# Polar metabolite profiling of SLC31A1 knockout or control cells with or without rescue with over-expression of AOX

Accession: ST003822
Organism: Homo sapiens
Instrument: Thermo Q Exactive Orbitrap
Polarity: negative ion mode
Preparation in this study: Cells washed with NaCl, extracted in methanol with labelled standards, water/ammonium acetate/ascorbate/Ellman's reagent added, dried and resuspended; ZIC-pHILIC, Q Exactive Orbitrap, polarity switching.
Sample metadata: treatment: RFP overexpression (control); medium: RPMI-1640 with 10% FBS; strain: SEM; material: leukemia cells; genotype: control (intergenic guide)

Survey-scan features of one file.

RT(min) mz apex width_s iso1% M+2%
0.15 91.022 3.7e5 16 - -
0.27 80.965 4.5e5 14 - -
0.27 129.020 4.1e5 6 - -
0.43 91.022 3.7e5 6 - -
0.51 91.022 4.2e5 16 - -
0.53 145.014 3.4e5 20 - -
0.60 129.020 4.2e5 20 - -
0.60 128.035 4.0e5 27 - -
0.74 91.022 3.9e5 11 - -
0.77 145.015 3.1e5 16 - -
0.79 129.020 4.2e5 14 - -
0.96 129.020 3.9e5 7 - -
1.14 129.020 3.9e5 9 - -
1.45 819.524 2.6e5 8 53 -
1.45 865.511 2.4e5 8 48 -
1.45 867.525 1.5e5 8 45 -
1.45 821.538 1.2e5 6 - -
1.45 869.538 7.6e4 6 57 -
1.47 332.175 1.3e5 6 - -
1.48 747.522 4.7e5 9 - -
1.48 773.541 1.4e5 9 - -
1.48 775.555 1.4e5 11 - -
1.49 484.306 5.4e5 8 23 -
1.49 626.275 2.6e5 9 30 -
1.49 534.303 1.3e5 9 34 -
1.49 473.283 7.7e4 5 - -
1.50 788.552 1.5e6 7 48 18
1.50 311.169 1.4e6 8 20 -
1.50 883.542 9.3e5 9 49 -
1.50 339.201 5.7e5 7 16 -
1.50 836.552 5.4e5 9 44 -
1.50 834.534 5.1e5 9 65 -
1.50 760.520 5.0e5 7 39 -
1.50 786.536 4.9e5 7 39 -
1.50 861.558 4.6e5 7 37 -
1.50 810.536 4.6e5 7 47 -
1.50 838.568 3.4e5 9 38 -
1.50 812.550 3.1e5 7 50 26
1.50 265.148 2.9e5 6 - -
1.50 857.526 2.7e5 7 46 -
1.50 863.572 2.7e5 7 59 -
1.50 945.363 2.2e5 7 - -
1.50 98.398 1.7e5 6 - -
1.50 911.572 1.6e5 8 - -
1.50 909.556 1.4e5 5 61 -
1.50 282.281 1.4e5 9 - -
1.50 774.545 1.3e5 13 - -
1.50 913.586 1.2e5 8 - -
1.50 298.943 1.1e5 4 - -
1.50 456.275 7.4e4 5 - -
1.50 745.507 7.4e4 8 - -
1.53 766.547 9.0e5 30 51 18
1.53 297.154 6.2e5 9 22 -
1.53 764.531 6.0e5 10 56 -
1.53 312.291 5.6e5 9 24 -
1.53 750.552 4.5e5 58 - -
1.53 748.534 4.4e5 13 54 -
1.53 328.287 2.4e5 7 - -
1.53 434.310 1.5e5 9 - -
1.53 393.770 1.2e5 7 - -
1.53 154.963 1.2e5 10 - -
1.53 878.978 1.1e5 6 - -
1.53 668.285 8.4e4 4 - -
1.53 776.562 8.1e4 10 - -
1.54 485.992 2.6e5 9 - -
1.54 506.979 1.4e5 6 - -
1.54 341.061 9.8e4 9 - -
1.55 349.009 1.6e6 12 18 -
1.55 364.988 1.6e6 13 21 12
1.55 276.988 9.1e5 10 - -
1.55 281.249 8.3e5 10 19 -
1.55 284.260 7.4e5 10 13 -
1.55 722.518 6.1e5 15 50 -
1.55 391.025 4.7e5 11 17 -
1.55 227.202 4.1e5 17 - -
1.55 259.985 4.0e5 10 - -
1.55 742.544 3.5e5 31 - -
1.55 269.249 3.5e5 8 21 -
1.55 179.018 2.6e5 12 - -
1.55 241.218 2.4e5 12 - -
1.55 422.767 2.1e5 10 - -
1.55 257.990 1.8e5 10 - -
1.55 896.609 1.7e5 25 - -
1.55 746.517 1.7e5 9 - -
1.55 738.513 1.6e5 15 - -
1.55 154.996 1.5e5 7 - -
1.55 363.979 1.5e5 11 - -
1.55 230.995 1.4e5 9 - -
1.55 334.002 1.3e5 6 - -
1.55 289.024 1.2e5 8 - -
1.55 279.234 1.1e5 10 - -
1.55 325.167 1.1e5 10 - -
1.55 316.012 8.5e4 12 - -
1.55 416.948 8.2e4 6 - -
1.55 536.505 7.3e4 15 - -
1.57 260.993 6.3e5 8 12 13
1.57 224.003 4.2e5 11 - -
1.57 383.000 2.0e5 9 - -
1.57 347.035 1.7e6 11 23 7
1.57 265.029 1.0e6 13 12 -
1.57 180.013 6.7e5 15 - -
1.57 868.578 6.6e5 16 - -
1.57 420.034 4.4e5 14 29 -
1.57 123.999 3.8e5 30 - -
1.57 168.967 3.2e5 12 - -
1.57 305.019 2.9e5 12 - -
1.57 185.969 2.5e5 13 - -
1.57 94.753 2.2e5 12 - -
1.57 105.751 2.1e5 13 - -
1.57 290.991 2.1e5 10 - -
1.57 336.328 1.8e5 13 - -
1.57 318.999 1.4e5 16 - -
1.57 253.217 1.1e5 21 - -
1.57 168.984 9.4e4 6 - -
1.57 373.992 8.2e4 11 - -
1.57 306.026 7.4e4 7 - -
1.57 321.002 7.3e4 7 - -
1.59 408.981 9.2e5 9 14 17
1.59 275.980 8.2e5 10 - -
1.59 248.080 4.9e5 11 24 -
1.59 447.136 4.1e5 10 - -
1.59 426.990 2.1e5 13 - -
1.59 698.563 1.1e5 13 - -
1.60 138.020 7.5e5 28 - -
1.60 422.974 6.7e5 12 - -
1.60 842.564 5.2e5 16 52 -
1.60 844.578 4.0e5 19 40 -
1.60 819.564 3.8e5 21 - -
1.60 151.981 3.3e5 12 - -
1.60 894.593 2.4e5 15 - -
1.60 274.003 2.4e5 11 - -
1.60 122.991 2.3e5 15 - -
1.60 379.207 2.2e5 10 - -
1.60 828.581 2.1e5 16 - -
1.60 351.005 1.9e5 6 - -
1.60 892.578 1.7e5 15 - -
1.60 393.022 1.7e5 30 - -
1.60 724.530 1.4e5 9 - -
1.60 388.062 1.4e5 7 - -
1.60 277.991 1.4e5 11 - -
1.60 308.991 1.2e5 12 - -
1.60 816.544 1.2e5 9 - -
1.60 288.016 1.2e5 10 - -
1.60 225.011 1.2e5 7 - -
1.60 131.035 1.1e5 49 - -
1.60 229.987 1.0e5 12 - -
1.60 154.984 9.9e4 7 - -
1.60 241.073 9.0e4 6 - -
1.60 338.107 7.3e4 9 - -
1.62 337.013 1.8e5 13 - -
1.62 870.594 6.1e5 27 55 -
1.62 212.003 4.2e5 25 - -
1.62 798.255 3.2e5 12 63 -
1.62 751.555 2.4e5 52 - -
1.62 866.562 1.6e5 18 - -
1.62 854.600 1.4e5 19 52 -
1.62 239.129 1.3e5 5 - -
1.62 699.502 1.2e5 8 - -
1.62 176.029 1.1e5 21 - -
1.62 163.077 8.1e4 6 - -
1.62 307.156 7.7e4 7 - -
1.64 223.029 1.0e5 9 - -
1.65 309.171 8.5e5 10 17 -
1.65 528.274 2.5e5 10 - -
1.65 778.567 1.7e5 22 - -
1.65 332.975 8.0e4 43 - -
1.67 269.140 1.7e5 7 - -
1.67 846.595 1.2e6 27 51 -
1.67 792.545 1.1e6 22 49 22
1.67 818.561 8.0e5 22 - -
1.67 869.583 3.1e5 18 - -
1.67 806.561 1.7e5 16 - -
1.67 153.992 1.2e5 10 - -
1.67 856.615 1.0e5 27 - -
1.67 714.512 9.0e4 7 - -
1.67 761.553 8.7e4 15 - -
1.69 529.277 7.3e4 9 - -
1.70 763.567 7.0e5 21 48 -
1.70 258.008 2.2e5 10 - -
1.70 210.041 1.6e5 25 - -
1.70 205.160 1.4e5 45 - -
1.70 860.617 1.3e5 15 67 -
1.70 226.030 1.3e5 12 - -
1.70 171.067 1.1e5 42 - -
1.70 211.134 9.5e4 31 - -
1.70 749.540 9.0e4 21 - -
1.70 776.559 8.9e4 10 - -
1.70 616.475 8.5e4 16 - -
1.70 209.155 7.8e4 7 - -
1.70 213.150 7.2e4 6 - -
1.72 804.582 9.5e4 24 - -
1.72 145.051 7.9e4 30 - -
1.76 498.289 1.0e5 15 - -
1.77 154.996 1.3e5 7 - -
1.77 193.053 1.2e5 21 - -
1.77 96.970 1.1e5 36 - -
1.77 765.574 9.6e4 18 - -
1.77 582.343 9.0e4 8 - -
1.77 353.976 7.4e4 6 - -
1.77 835.539 7.1e4 6 - -
1.79 333.092 7.8e5 22 18 -
1.79 584.359 2.4e5 10 45 -
1.79 556.328 1.3e5 9 - -
1.79 423.226 1.1e5 17 - -
1.79 111.020 1.0e5 33 - -
1.79 834.590 9.7e4 24 - -
1.79 850.616 7.8e4 21 - -
1.81 379.073 9.9e4 9 - -
1.82 832.575 8.6e4 19 - -
1.82 790.550 8.5e4 6 - -
1.84 379.047 2.4e5 10 - -
1.84 289.102 3.1e5 22 - -
1.84 849.614 2.6e5 54 - -
1.84 349.979 2.2e5 12 - -
1.84 743.547 1.6e5 49 - -
1.84 378.815 1.1e5 9 - -
1.84 422.766 1.0e5 6 - -
1.84 233.155 7.9e4 49 - -
1.86 456.973 3.0e5 13 31 42
1.87 192.049 1.2e6 24 - -
1.87 350.985 1.8e5 36 - -
1.87 806.597 1.5e5 40 - -
1.87 185.155 1.3e5 46 - -
1.87 551.959 9.3e4 18 - -
1.87 199.134 8.0e4 30 - -
1.89 550.963 1.9e5 13 - -
1.89 251.483 1.0e5 13 - -
1.89 639.902 8.5e4 17 - -
1.89 142.999 7.4e4 30 - -
1.92 848.609 4.9e5 58 - -
1.92 135.030 4.7e5 15 - -
1.92 84.009 7.7e4 18 - -
1.94 354.963 9.3e4 13 - -
1.94 171.139 5.0e5 51 - -
1.99 157.124 1.5e6 49 11 -
1.99 323.035 1.3e5 16 - -
1.99 198.955 7.7e4 9 - -
2.01 279.045 3.4e5 24 - -
2.01 482.255 1.0e5 45 - -
2.02 212.012 1.8e5 18 - -
2.02 129.031 8.2e4 34 - -
2.04 80.965 6.1e5 181 - -
2.04 201.114 9.2e4 33 - -
2.04 130.931 9.0e4 25 - -
2.07 143.108 9.6e5 45 - -
2.07 209.010 4.2e5 12 - -
2.07 457.054 3.7e5 10 - -
2.07 506.980 1.9e5 23 - -
2.07 243.180 1.7e5 16 - -
2.07 168.984 1.0e5 21 - -
2.07 154.996 9.9e4 7 - -
2.09 197.997 2.1e5 12 - -
2.09 350.015 1.5e5 13 - -
2.09 422.958 1.5e5 7 - -
2.09 185.987 1.1e5 12 - -
2.09 422.760 9.1e4 11 - -
2.09 277.991 8.4e4 6 - -
2.09 790.553 7.9e4 19 - -
2.09 94.115 7.8e4 9 - -
2.09 297.896 7.6e4 10 - -
2.09 334.002 7.4e4 13 - -
2.11 242.177 1.1e6 21 - -
2.11 379.047 2.0e5 10 - -
2.11 295.899 1.5e5 10 - -
2.11 393.982 1.0e5 16 - -
2.11 448.308 8.4e4 9 - -
2.11 423.074 8.4e4 10 - -
2.11 379.073 8.2e4 9 - -
2.12 129.092 8.3e5 36 - -
2.12 744.559 2.5e5 49 - -
2.12 346.051 1.4e5 10 - -
2.12 383.000 1.3e5 12 - -
2.12 426.989 1.2e5 10 21 -
2.12 153.991 1.1e5 18 - -
2.12 458.058 1.0e5 9 - -
2.12 185.119 9.9e4 30 - -
2.12 810.534 9.7e4 31 - -
2.12 154.088 9.3e4 46 - -
2.12 416.948 9.2e4 15 - -
2.12 388.062 9.2e4 9 - -
2.12 144.111 9.0e4 18 - -
2.12 257.981 8.8e4 14 - -
2.12 413.065 8.6e4 9 - -
2.12 863.573 8.2e4 15 - -
2.12 678.964 7.7e4 12 - -
2.12 241.073 7.4e4 7 - -
2.12 378.805 7.2e4 9 - -
2.14 649.989 1.8e5 13 - -
2.14 71.890 1.8e5 6 - -
2.14 182.038 1.2e5 10 - -
2.14 153.023 1.2e5 12 - -
2.14 163.077 9.0e4 39 - -
2.14 199.983 8.4e4 18 - -
2.14 185.082 8.3e4 25 - -
2.14 266.033 7.9e4 15 - -
2.14 423.236 7.4e4 6 - -
2.17 185.028 1.6e5 10 - -
2.19 148.988 2.7e5 9 - -
2.19 228.161 1.6e5 10 - -
2.19 856.615 1.0e5 6 - -
2.19 423.229 8.6e4 6 - -
2.19 561.971 8.4e4 10 - -
2.19 321.002 7.4e4 13 - -
2.22 182.046 3.7e5 12 - -
2.22 277.029 3.4e5 9 11 -
2.22 123.010 1.8e5 9 - -
2.22 745.562 1.4e5 46 - -
2.22 151.001 1.4e5 13 - -
2.22 239.140 7.5e4 4 - -
2.24 199.976 1.3e6 10 8 30
2.24 125.988 1.1e6 7 7 29
2.24 126.996 9.5e5 10 - -
2.24 236.003 4.0e5 10 - -
2.24 197.013 3.4e5 9 - -
2.24 128.993 3.0e5 10 - -
2.24 279.993 1.4e5 9 - -
2.24 178.927 1.2e5 6 - -
2.24 143.980 1.1e5 12 - -
2.24 148.945 1.1e5 7 - -
2.24 199.010 9.8e4 7 - -
2.24 206.005 9.5e4 12 - -
2.24 177.092 9.1e4 48 - -
2.24 504.983 7.4e4 10 - -
2.27 141.983 3.2e5 10 - -
2.27 192.013 3.0e5 10 - -
2.27 515.982 9.8e4 12 - -
2.27 421.018 9.7e4 6 - -
2.27 137.941 8.9e4 18 - -
2.27 728.564 7.1e4 7 - -
2.29 115.077 1.2e6 12 - -
2.29 129.056 8.6e5 12 - -
2.29 179.000 3.5e5 14 - -
2.29 149.000 2.8e5 17 - -
2.29 121.041 2.1e5 41 - -
2.29 157.087 1.9e5 44 - -
2.29 183.103 1.2e5 15 - -
2.29 193.052 9.6e4 12 - -
2.31 461.042 9.4e4 9 38 -
2.32 381.982 5.1e5 12 - -
2.32 165.067 2.6e5 14 - -
2.32 137.025 2.4e5 15 - -
2.32 237.052 2.1e5 8 - -
2.32 149.036 1.3e5 12 - -
2.32 121.004 8.9e4 9 - -
2.32 123.057 7.9e4 9 - -
2.32 526.166 7.7e4 7 40 -
2.32 84.009 7.4e4 15 - -
2.32 214.145 7.1e4 9 - -
2.34 182.987 2.3e5 15 - -
2.34 148.946 1.8e5 14 - -
2.34 144.111 9.2e4 18 - -
2.34 201.114 8.4e4 17 - -
2.37 148.988 3.5e5 9 - -
2.37 226.182 1.4e5 48 - -
2.37 383.978 7.5e4 8 - -
2.39 224.978 6.0e5 59 - -
2.39 178.984 4.2e5 11 - -
2.39 179.001 3.8e5 6 - -
2.39 149.000 3.0e5 27 - -
2.39 179.056 2.5e5 8 - -
2.39 123.011 1.8e5 6 - -
2.39 149.042 1.7e5 27 - -
2.39 173.119 1.4e5 33 - -
2.39 120.995 1.2e5 9 - -
2.39 150.998 1.1e5 9 - -
2.39 88.988 9.0e4 17 - -
2.39 135.045 8.1e4 32 - -
2.42 171.103 2.8e5 45 - -
2.42 151.001 1.4e5 8 - -
2.42 96.970 1.3e5 53 - -
2.42 413.943 8.9e4 18 - -
2.42 868.577 8.3e4 8 - -
2.42 382.984 8.2e4 11 - -
2.42 169.099 7.1e4 11 - -
2.42 196.007 7.1e4 29 - -
2.44 181.992 3.2e5 69 - -
2.44 96.009 8.7e4 20 - -
2.44 129.031 8.3e4 27 - -
2.44 116.035 7.8e4 6 - -
2.47 261.937 8.1e5 14 8 -
2.47 122.995 7.1e5 54 - -
2.47 178.984 4.9e5 18 - -
2.47 151.998 2.7e5 65 - -
2.47 224.986 1.2e5 12 - -
2.47 185.082 1.2e5 47 - -
2.47 446.939 1.0e5 8 - -
2.47 126.905 8.9e4 12 - -
2.47 116.014 8.6e4 26 - -
2.47 200.003 8.2e4 15 - -
2.47 389.987 8.2e4 8 - -
2.47 172.958 7.9e4 11 - -
2.49 126.012 8.9e5 14 - -
2.49 128.009 2.6e5 15 - -
2.49 166.985 2.3e5 60 - -
2.49 192.067 2.1e5 14 - -
2.49 222.971 1.2e5 17 - -
2.49 171.067 1.1e5 32 - -
2.49 114.020 8.5e4 24 - -
2.49 199.098 8.1e4 14 - -
2.52 130.017 1.2e5 26 - -
